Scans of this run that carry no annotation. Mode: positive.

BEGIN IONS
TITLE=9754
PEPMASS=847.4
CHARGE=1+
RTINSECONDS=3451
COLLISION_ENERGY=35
243.1 2
268.1 5
291.1 17
293.1 11
300.1 23
309.2 3
350.1 3
355.2 3
374.2 8
385.2 6
387.1 3
388.2 2
395.3 3
413.3 45
417.3 3
474.2 10
483.3 10
500.2 7
501.2 5
519.1 10
531.1 6
558.3 3
560.2 6
574.3 3
602.3 10
619.2 25
628.3 12
637.3 20
648.2 4
716.3 3
723.3 19
734.3 57
741.4 100
811.4 43
828.9 2
829.5 21
END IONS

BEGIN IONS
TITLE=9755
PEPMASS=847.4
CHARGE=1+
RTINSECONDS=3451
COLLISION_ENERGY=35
268.1 7
291.1 18
293.1 8
300.1 24
350.2 4
355.2 6
374.3 5
406.1 4
413.1 45
414.2 10
474.1 14
475.2 4
483.3 10
500.2 5
501.2 6
519.1 12
531.1 5
560.3 9
602.1 14
603.3 5
619.2 27
620.2 10
628.3 10
637.2 24
638.4 7
648.2 5
723.3 18
724.5 7
734.3 41
735.3 20
741.3 100
742.3 40
811.4 40
812.4 17
829.3 27
830.5 15
END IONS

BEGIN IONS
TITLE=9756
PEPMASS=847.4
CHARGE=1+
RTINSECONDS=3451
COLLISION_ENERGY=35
291.1 14
292.2 10
293.0 9
300.1 19
301.2 10
374.2 6
413.2 32
414.3 27
415.3 6
475.2 13
484.2 6
501.1 5
502.1 7
520.0 9
559.3 6
560.2 5
561.2 9
602.1 6
603.2 13
619.3 5
620.3 20
621.3 6
629.3 9
638.2 20
724.4 15
725.4 6
734.3 8
735.4 48
736.3 13
741.3 15
742.3 100
743.4 26
812.3 48
813.5 16
830.3 29
831.3 9
END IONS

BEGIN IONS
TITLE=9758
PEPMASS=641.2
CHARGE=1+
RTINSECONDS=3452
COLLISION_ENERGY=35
187.1 15
230.7 15
299.3 13
315.2 25
326.5 22
333.4 25
339.0 14
341.3 12
357.5 14
382.6 27
397.4 14
409.0 16
412.2 28
443.2 28
448.9 11
458.3 21
479.2 12
538.3 21
540.2 10
549.0 10
551.2 16
555.5 12
558.2 11
565.6 32
581.4 19
586.5 19
591.2 13
597.1 76
605.2 23
609.3 33
618.3 10
622.7 100
623.5 48
624.1 12
626.2 13
631.5 36
END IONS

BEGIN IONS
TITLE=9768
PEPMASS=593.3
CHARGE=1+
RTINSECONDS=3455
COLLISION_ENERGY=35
199.3 14
203.2 15
213.1 9
243.3 13
257.3 29
267.2 19
273.1 7
282.4 8
283.3 26
285.4 35
286.2 9
290.1 13
299.2 12
301.3 11
317.0 7
351.3 17
359.1 12
363.3 12
377.2 10
395.3 44
401.8 10
413.3 32
429.4 7
431.2 24
447.3 9
495.0 7
513.9 25
531.4 10
540.1 7
547.1 7
549.8 12
557.2 42
568.0 8
575.3 100
576.9 12
578.1 8
END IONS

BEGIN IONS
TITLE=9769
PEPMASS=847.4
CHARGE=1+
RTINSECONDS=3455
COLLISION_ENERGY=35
291.1 17
292.2 10
293.1 10
294.1 7
300.1 19
301.1 13
413.2 27
414.3 34
415.3 7
474.2 8
475.2 9
484.3 7
501.2 8
502.2 8
520.2 13
560.3 6
561.3 8
603.2 14
619.2 9
620.2 27
621.3 9
629.3 8
637.5 8
638.3 24
639.3 7
724.3 19
725.4 9
735.1 52
736.3 21
741.5 25
742.3 100
743.4 44
812.3 49
813.5 24
830.3 32
831.4 14
END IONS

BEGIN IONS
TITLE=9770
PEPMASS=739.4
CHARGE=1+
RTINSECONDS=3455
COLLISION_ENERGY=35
209.0 13
241.1 16
249.2 22
261.4 15
267.2 24
282.5 17
287.1 17
288.7 29
294.6 15
301.1 15
313.2 16
354.4 14
366.5 21
377.4 24
381.6 16
395.4 44
397.3 18
403.4 15
431.1 40
432.0 31
432.6 16
484.3 13
489.6 46
523.1 39
559.3 58
568.9 16
575.1 19
577.3 61
593.4 100
594.4 19
612.2 15
655.3 14
695.7 16
703.4 51
720.6 35
721.3 85
END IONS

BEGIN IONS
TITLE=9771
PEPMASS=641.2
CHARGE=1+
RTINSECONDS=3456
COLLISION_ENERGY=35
178.3 35
192.2 20
199.1 41
262.4 43
264.9 14
309.2 52
328.4 29
333.5 15
350.3 17
363.1 17
364.3 30
369.4 11
371.1 30
377.6 13
383.3 27
387.5 11
409.2 46
450.1 24
451.6 17
461.0 14
465.4 15
466.3 13
471.2 25
486.6 13
519.5 9
530.3 10
535.5 24
537.6 9
539.4 19
556.5 13
567.7 29
605.4 24
609.4 35
613.4 17
622.6 59
623.3 100
END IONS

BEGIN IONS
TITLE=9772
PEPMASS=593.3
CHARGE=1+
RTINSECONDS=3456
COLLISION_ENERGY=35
187.3 34
205.4 12
210.3 14
215.3 16
229.3 11
255.4 62
257.2 12
283.2 10
285.3 58
300.8 25
327.8 19
334.2 18
389.3 22
396.3 38
410.5 26
420.6 29
427.2 18
429.1 19
431.3 16
432.3 17
442.5 42
464.3 25
474.3 21
484.1 35
499.6 23
510.2 26
515.4 23
523.2 13
534.9 21
539.4 55
540.2 39
558.2 31
559.1 11
566.0 13
576.5 100
584.7 47
END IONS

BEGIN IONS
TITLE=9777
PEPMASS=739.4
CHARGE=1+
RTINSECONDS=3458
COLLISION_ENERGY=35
229.0 13
236.2 12
237.2 10
274.8 16
281.2 13
291.3 17
349.2 14
359.1 21
369.4 10
371.3 18
377.1 28
395.3 46
397.2 13
401.4 11
411.4 21
413.2 75
414.3 20
431.1 29
432.3 11
445.0 16
449.7 13
497.3 10
516.1 16
541.3 45
557.4 16
558.4 14
565.5 19
577.4 21
601.2 13
647.2 19
657.4 25
666.2 27
671.7 18
672.6 16
703.3 13
721.3 100
END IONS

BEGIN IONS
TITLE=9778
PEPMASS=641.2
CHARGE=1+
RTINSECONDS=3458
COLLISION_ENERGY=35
252.0 7
265.3 6
308.1 5
310.3 7
333.3 18
335.4 13
340.2 6
357.1 7
381.9 7
383.2 24
387.4 14
389.1 4
390.9 10
402.7 7
411.1 5
417.0 5
449.3 5
479.2 47
501.2 5
518.3 10
536.2 12
541.3 5
544.4 4
555.7 7
565.1 14
587.0 7
591.5 4
596.2 4
597.3 11
599.4 5
605.3 17
608.2 8
609.2 28
615.8 11
622.4 27
623.1 100
END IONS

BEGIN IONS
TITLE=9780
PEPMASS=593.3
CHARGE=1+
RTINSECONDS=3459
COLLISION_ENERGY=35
183.2 11
189.2 18
242.1 14
265.2 12
266.1 18
267.1 28
268.1 13
276.2 20
279.0 16
293.1 21
298.2 20
300.4 12
322.1 12
350.4 28
385.2 18
394.8 14
396.0 29
409.2 11
413.4 16
414.1 33
429.2 18
430.4 15
431.7 25
432.4 27
448.2 17
454.2 18
462.4 12
478.3 20
484.1 20
540.4 19
557.6 12
558.5 34
562.1 11
576.3 100
577.9 14
584.7 19
END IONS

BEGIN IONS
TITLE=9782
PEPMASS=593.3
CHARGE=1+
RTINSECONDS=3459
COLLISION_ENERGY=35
168.9 15
171.2 11
185.0 15
197.0 11
199.3 17
225.0 14
238.9 15
241.2 17
250.5 16
255.2 15
257.1 23
265.3 11
283.2 14
285.2 53
299.1 15
308.8 12
359.5 19
367.3 15
376.9 17
377.7 12
393.2 17
394.0 16
395.3 100
411.2 14
412.7 13
413.4 41
429.4 17
431.2 65
445.1 27
447.1 45
546.3 14
552.3 29
557.3 72
575.3 80
577.3 15
584.1 18
END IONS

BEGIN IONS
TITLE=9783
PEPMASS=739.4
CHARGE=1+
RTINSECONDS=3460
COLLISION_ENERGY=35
231.1 13
237.1 12
246.4 14
271.9 17
275.0 15
283.4 12
324.9 21
335.4 13
346.2 15
358.8 13
395.1 45
401.2 16
413.3 37
415.4 17
431.0 37
437.1 15
440.0 13
473.0 12
478.7 29
488.4 19
494.4 22
497.4 16
520.4 14
523.5 17
541.5 46
559.4 40
563.3 13
575.5 45
576.3 18
593.4 13
604.2 12
631.8 27
691.2 19
694.4 26
703.3 32
721.3 100
END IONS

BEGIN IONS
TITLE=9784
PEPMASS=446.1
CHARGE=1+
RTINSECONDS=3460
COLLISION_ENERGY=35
126.9 5
144.8 6
198.8 3
213.0 12
224.8 2
230.9 64
247.0 2
248.1 8
248.9 71
253.0 4
266.3 3
271.1 7
282.1 3
283.2 4
284.1 4
299.0 2
301.5 3
342.2 2
356.9 12
374.4 5
375.1 25
390.3 2
392.4 30
393.0 100
410.9 76
427.3 6
428.3 14
429.4 3
END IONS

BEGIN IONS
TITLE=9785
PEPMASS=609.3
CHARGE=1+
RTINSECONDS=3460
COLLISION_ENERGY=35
225.1 19
227.2 33
239.2 15
241.1 14
251.3 13
253.1 14
255.2 13
271.2 13
293.3 14
301.1 15
307.1 11
327.6 11
333.1 11
337.4 12
342.2 13
343.2 21
345.2 11
351.2 15
371.1 11
375.2 21
392.7 16
444.2 13
445.2 20
447.3 37
477.1 11
499.4 14
528.3 11
530.4 17
556.0 16
565.5 13
573.3 68
573.9 11
575.4 12
591.3 100
592.3 25
599.8 30
END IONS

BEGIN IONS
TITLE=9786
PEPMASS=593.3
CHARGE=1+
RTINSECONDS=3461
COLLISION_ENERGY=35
178.2 19
209.1 33
231.1 26
256.4 34
258.3 33
272.8 38
283.2 36
286.2 19
307.6 23
312.4 33
313.1 38
349.1 22
351.4 29
356.2 26
378.1 23
388.3 30
395.5 20
396.2 18
400.1 45
411.4 22
414.1 60
429.3 24
430.8 36
432.3 36
446.2 43
448.8 21
496.1 20
513.2 23
535.4 22
545.6 36
558.3 28
562.4 75
566.2 25
575.0 21
576.4 100
577.7 43
END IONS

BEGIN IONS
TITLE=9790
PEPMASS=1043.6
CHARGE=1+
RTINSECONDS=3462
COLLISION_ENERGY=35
585.8 47
862.0 44
863.5 39
897.1 100
920.5 60
997.1 32
998.8 52
1043.9 37
END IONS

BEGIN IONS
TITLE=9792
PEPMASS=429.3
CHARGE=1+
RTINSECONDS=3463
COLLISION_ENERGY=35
144.9 6
154.9 6
159.0 11
161.1 13
163.0 5
171.1 6
173.1 17
183.1 6
185.0 10
187.1 8
199.1 10
201.1 14
213.1 13
215.0 9
223.1 12
225.2 11
227.1 32
253.2 15
255.2 45
263.3 9
265.2 37
267.4 5
281.2 12
283.1 100
299.3 8
301.2 5
311.3 6
347.2 5
349.2 5
365.3 6
375.4 6
383.6 5
385.2 8
393.4 24
411.3 67
415.7 5
END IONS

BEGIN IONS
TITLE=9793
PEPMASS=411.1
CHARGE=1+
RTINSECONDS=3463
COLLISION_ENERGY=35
147.0 4
159.2 4
175.2 4
183.0 7
199.1 5
201.1 5
203.2 5
216.9 4
219.1 3
238.8 8
253.3 9
267.1 5
279.2 5
281.2 10
283.2 4
287.0 4
295.3 7
301.2 4
317.1 4
325.1 5
333.3 6
335.2 5
336.3 5
347.2 4
351.2 5
357.3 7
364.3 33
365.2 15
366.4 5
367.3 5
370.5 10
375.4 14
376.3 5
383.5 8
392.3 51
393.3 100
END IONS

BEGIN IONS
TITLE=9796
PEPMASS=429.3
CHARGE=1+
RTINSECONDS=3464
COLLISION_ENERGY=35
134.9 5
145.0 9
147.0 5
157.1 5
159.0 15
161.0 8
171.1 6
173.0 12
175.0 5
185.1 5
187.1 7
189.2 4
197.1 3
199.1 8
201.0 8
203.2 4
209.1 3
211.2 3
223.1 6
225.2 7
227.2 17
241.2 6
253.2 8
255.2 48
265.2 18
271.1 4
281.1 16
283.1 100
299.4 3
347.2 3
349.2 3
365.3 3
367.4 4
375.3 8
393.3 11
411.2 31
END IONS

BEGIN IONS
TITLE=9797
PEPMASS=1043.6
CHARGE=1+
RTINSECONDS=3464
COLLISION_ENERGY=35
641.6 100
END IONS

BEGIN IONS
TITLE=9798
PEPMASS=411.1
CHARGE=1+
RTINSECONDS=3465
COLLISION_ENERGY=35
134.1 6
171.3 7
185.1 7
187.1 6
189.0 7
197.1 5
199.2 6
215.0 16
227.2 8
239.3 7
242.9 5
249.1 8
255.1 7
261.3 7
267.2 9
281.2 17
282.2 6
283.3 5
290.3 7
294.3 6
297.3 11
299.4 5
305.2 11
307.0 5
311.3 6
325.5 8
347.4 8
349.2 7
351.3 11
353.6 5
364.3 91
365.3 18
375.2 14
376.4 6
392.3 86
393.4 100
END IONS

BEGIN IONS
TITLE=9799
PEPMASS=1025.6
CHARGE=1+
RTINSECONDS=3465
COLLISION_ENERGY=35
447.0 52
673.5 76
852.4 49
896.5 39
966.7 38
1025.8 100
END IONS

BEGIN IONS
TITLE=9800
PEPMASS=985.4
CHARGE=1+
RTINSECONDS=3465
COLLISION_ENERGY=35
287.5 54
429.2 62
495.0 26
521.0 21
623.0 83
891.3 100
985.7 43
END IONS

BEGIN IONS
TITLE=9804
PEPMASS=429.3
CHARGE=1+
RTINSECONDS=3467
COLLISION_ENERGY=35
131.1 3
134.9 5
145.0 3
147.0 6
157.1 4
159.1 16
161.0 12
171.0 4
173.1 12
185.0 5
187.1 11
199.1 8
201.1 11
209.0 5
211.1 4
213.3 6
223.1 7
225.1 6
227.2 16
229.1 4
241.2 5
253.3 6
255.2 44
265.2 23
281.1 7
283.1 100
293.1 3
295.2 3
299.2 10
325.3 3
349.2 3
365.3 3
393.2 17
401.2 3
410.8 8
411.4 27
END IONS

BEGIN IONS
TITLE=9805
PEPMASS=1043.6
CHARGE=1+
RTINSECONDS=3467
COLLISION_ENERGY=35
549.3 100
946.7 24
999.7 47
1044.0 20
END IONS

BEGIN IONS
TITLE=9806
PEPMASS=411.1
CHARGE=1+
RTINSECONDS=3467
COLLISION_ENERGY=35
127.0 3
142.1 4
159.1 3
172.9 4
185.0 6
197.2 5
199.0 6
213.1 4
215.4 4
217.1 6
224.9 3
235.1 5
241.1 8
242.9 4
253.1 3
258.4 3
265.3 5
279.0 3
281.2 12
289.4 6
295.1 7
296.3 8
297.2 7
305.1 7
307.2 3
341.5 4
351.2 4
352.1 3
353.2 4
364.3 69
365.4 22
369.4 4
370.5 5
375.6 14
392.3 70
393.3 100
END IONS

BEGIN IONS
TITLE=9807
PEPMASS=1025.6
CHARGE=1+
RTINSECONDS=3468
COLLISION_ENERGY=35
305.0 11
391.2 34
423.5 10
534.4 35
597.2 100
724.6 15
880.3 44
1007.3 25
1025.8 10
END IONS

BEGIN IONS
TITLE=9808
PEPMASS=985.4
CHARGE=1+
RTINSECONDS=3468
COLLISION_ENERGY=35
392.1 42
427.3 80
457.3 41
702.3 75
899.2 31
953.5 64
985.8 100
END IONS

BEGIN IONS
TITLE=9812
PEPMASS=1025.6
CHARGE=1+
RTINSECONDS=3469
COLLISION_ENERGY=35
331.2 21
745.5 11
812.7 35
835.5 100
861.8 13
921.1 13
980.8 12
990.0 38
1025.9 43
END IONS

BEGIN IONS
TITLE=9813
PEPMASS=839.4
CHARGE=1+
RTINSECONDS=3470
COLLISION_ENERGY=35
243.4 27
309.6 7
323.4 43
377.3 37
553.5 100
575.4 14
605.6 18
659.6 47
677.4 15
693.9 68
714.1 33
769.6 18
814.3 32
839.1 75
END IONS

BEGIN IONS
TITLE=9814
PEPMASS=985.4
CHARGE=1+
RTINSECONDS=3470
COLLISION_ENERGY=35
534.5 45
909.8 44
949.1 79
953.5 24
985.1 100
END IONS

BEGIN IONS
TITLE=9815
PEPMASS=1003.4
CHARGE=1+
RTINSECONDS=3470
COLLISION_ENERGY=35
691.0 84
705.4 80
737.6 34
757.3 67
861.4 100
END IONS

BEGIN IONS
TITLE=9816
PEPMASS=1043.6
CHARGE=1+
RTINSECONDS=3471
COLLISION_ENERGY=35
837.1 23
880.5 48
898.3 100
1026.7 22
END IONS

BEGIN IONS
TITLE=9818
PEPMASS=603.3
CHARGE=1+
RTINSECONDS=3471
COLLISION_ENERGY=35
188.3 38
193.3 17
223.3 11
237.0 10
254.0 6
258.9 11
260.9 11
273.2 6
277.2 17
294.8 100
295.5 6
301.2 10
309.0 13
311.0 48
323.3 11
333.4 10
405.4 41
415.1 8
420.9 6
423.2 16
429.1 25
433.4 10
440.9 46
447.0 15
457.3 35
507.9 6
511.2 13
517.7 16
539.3 13
546.6 18
547.3 19
559.1 28
567.3 31
582.4 14
584.5 18
585.4 50
END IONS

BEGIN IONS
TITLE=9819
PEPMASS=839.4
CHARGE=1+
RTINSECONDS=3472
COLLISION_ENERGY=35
287.4 100
389.2 31
401.3 35
412.3 78
531.6 65
708.8 55
839.6 89
END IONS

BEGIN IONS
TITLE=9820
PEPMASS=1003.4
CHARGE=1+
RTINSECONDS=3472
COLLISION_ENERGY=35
472.5 92
848.2 23
857.2 38
893.6 100
END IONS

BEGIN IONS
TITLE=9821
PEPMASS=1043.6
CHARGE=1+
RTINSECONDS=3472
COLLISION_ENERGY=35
633.5 36
763.8 79
897.0 100
1000.8 14
1008.3 48
1043.9 96
END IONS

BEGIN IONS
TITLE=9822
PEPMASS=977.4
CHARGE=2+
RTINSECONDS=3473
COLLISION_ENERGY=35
346.4 57
484.2 63
565.4 100
933.2 94
END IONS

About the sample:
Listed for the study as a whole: Daucus carota, Capsicum annuum, Malus pumila, Brassica oleracea var. italica
Instrument: LTQ-FT (Thermo Fisher Scientific)
Sample: organism: Capsicum annuum; tissue: fruit; isolate: KDRI2022_SE62_KP009
Title: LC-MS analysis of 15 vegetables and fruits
